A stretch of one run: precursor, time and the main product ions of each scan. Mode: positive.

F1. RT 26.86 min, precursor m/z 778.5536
    310.2849 <438>
    309.2814 <1000>
    265.9624 <652>
    226.9523 <442>

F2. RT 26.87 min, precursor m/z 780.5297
    780.5309 <1000>
    309.2813 <54>
    265.9637 <27>
    226.9524 <19>

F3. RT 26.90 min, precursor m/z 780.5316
    780.5319 <1000>
    309.2802 <53>
    265.9648 <22>
    226.9525 <16>
    129.9884 <17>

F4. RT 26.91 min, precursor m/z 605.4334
    605.4321 <1000>
    401.9397 <39>
    265.9644 <303>
    226.9532 <197>
    129.9888 <82>
    90.9771 <112>
    85.9988 <39>

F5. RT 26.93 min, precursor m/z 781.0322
    781.0323 <1000>
    309.2813 <26>
    265.9627 <28>
    226.9519 <21>
    129.9880 <23>

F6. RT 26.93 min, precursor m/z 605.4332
    605.4308 <1000>
    265.9638 <325>
    226.9529 <155>
    129.9880 <85>
    90.9771 <88>

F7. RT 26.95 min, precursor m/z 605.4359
    605.4323 <1000>
    401.9383 <31>
    265.9645 <328>
    226.9523 <183>
    129.9881 <79>
    90.9769 <72>
    85.9978 <28>

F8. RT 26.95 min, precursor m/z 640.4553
    640.4544 <1000>
    638.6130 <98>
    283.2653 <60>
    226.9516 <48>

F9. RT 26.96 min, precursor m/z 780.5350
    780.5314 <1000>
    309.2809 <42>
    265.9642 <32>
    129.9888 <17>
    90.9773 <17>

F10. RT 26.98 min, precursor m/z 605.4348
    605.4320 <1000>
    401.9398 <29>
    265.9639 <274>
    226.9527 <166>
    129.9880 <80>
    90.9772 <123>
    85.9984 <49>

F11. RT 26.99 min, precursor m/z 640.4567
    640.4547 <1000>
    638.6118 <106>
    283.2656 <51>

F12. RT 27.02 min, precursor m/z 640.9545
    640.9559 <1000>
    638.6125 <85>
    283.2637 <76>
    226.9520 <85>

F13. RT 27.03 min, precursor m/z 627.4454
    627.4465 <1000>
    626.9404 <35>

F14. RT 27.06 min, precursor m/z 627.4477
    627.4474 <1000>
    626.9390 <21>

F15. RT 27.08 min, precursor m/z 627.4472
    627.4478 <1000>
    226.9527 <25>

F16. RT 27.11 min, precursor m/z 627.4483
    627.4469 <1000>

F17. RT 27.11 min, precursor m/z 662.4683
    662.4683 <1000>
    627.9487 <42>
    627.4456 <46>

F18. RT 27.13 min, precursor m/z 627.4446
    627.4476 <1000>
    226.9515 <21>

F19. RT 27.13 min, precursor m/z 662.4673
    662.4688 <1000>
    627.4451 <36>

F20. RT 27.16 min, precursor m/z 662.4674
    662.4681 <1000>
    627.9466 <34>

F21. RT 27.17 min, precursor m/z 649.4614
    649.4581 <1000>
    226.9523 <52>

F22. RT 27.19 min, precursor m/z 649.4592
    649.4589 <1000>
    270.9795 <30>
    226.9523 <30>
    135.0039 <28>

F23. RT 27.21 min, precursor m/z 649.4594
    649.4591 <1000>
    309.9890 <20>
    270.9799 <23>
    226.9532 <27>

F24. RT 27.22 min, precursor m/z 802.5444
    802.5447 <1000>
    309.2805 <55>
    226.9521 <42>

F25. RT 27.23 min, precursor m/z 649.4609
    649.4592 <1000>
    226.9530 <20>

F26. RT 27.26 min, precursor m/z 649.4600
    649.4594 <1000>
    309.9909 <13>
    226.9538 <17>
    135.0035 <15>

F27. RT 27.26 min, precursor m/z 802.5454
    802.5450 <1000>
    309.2807 <41>

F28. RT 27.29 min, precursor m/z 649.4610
    649.4597 <1000>
    226.9537 <15>

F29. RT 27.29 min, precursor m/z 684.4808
    684.4803 <1000>
    650.4618 <55>
    649.9618 <114>
    649.4598 <183>
    226.9551 <53>

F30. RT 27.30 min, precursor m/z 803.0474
    803.0468 <1000>
    90.9772 <49>

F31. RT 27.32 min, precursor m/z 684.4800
    684.4813 <1000>
    649.9617 <67>
    649.4591 <117>

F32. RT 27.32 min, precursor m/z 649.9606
    649.9621 <1000>
    648.4506 <35>
    243.9430 <28>
    226.9525 <101>
    90.9771 <50>

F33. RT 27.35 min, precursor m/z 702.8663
    566.8900 <11>
    498.9021 <25>
    430.9161 <105>
    363.9315 <19>
    362.9284 <269>
    294.9409 <96>
    228.9580 <13>
    227.9565 <39>
    226.9527 <1000>
    158.9651 <111>
    90.9774 <436>

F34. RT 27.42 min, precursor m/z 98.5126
    97.0106 <84>
    97.0004 <87>
    96.0102 <127>
    89.0023 <70>
    88.0046 <211>
    87.0044 <1000>
    83.9971 <76>
    82.9969 <344>
    81.9376 <271>
    78.9994 <106>
    77.9991 <689>
    74.9375 <43>
    72.9375 <344>
    68.9940 <108>
    59.9305 <68>
    57.9351 <84>
    55.9346 <121>

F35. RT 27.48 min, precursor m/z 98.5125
    97.0099 <56>
    96.9998 <70>
    96.0097 <136>
    88.0048 <159>
    87.0043 <1000>
    86.0072 <58>
    82.9967 <347>
    81.9376 <264>
    78.9991 <81>
    77.9991 <638>
    72.9375 <461>
    68.9938 <132>
    55.9346 <108>

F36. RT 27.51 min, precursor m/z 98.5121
    97.0098 <39>
    97.0000 <87>
    96.0100 <136>
    89.0029 <50>
    88.0049 <153>
    87.0045 <1000>
    82.9970 <416>
    81.9378 <208>
    78.9997 <68>
    77.9991 <693>
    72.9373 <316>
    68.9939 <87>
    55.9346 <60>

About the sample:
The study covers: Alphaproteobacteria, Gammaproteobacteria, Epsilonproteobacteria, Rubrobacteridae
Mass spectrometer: maXis
Material: bacterial cells
Extract: acetone extract of biomass
Method: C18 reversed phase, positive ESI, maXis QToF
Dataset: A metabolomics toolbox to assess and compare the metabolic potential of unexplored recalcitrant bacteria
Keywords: recalcitrant bacteria, marine bacteria, soil bacteria, novel bacteria species
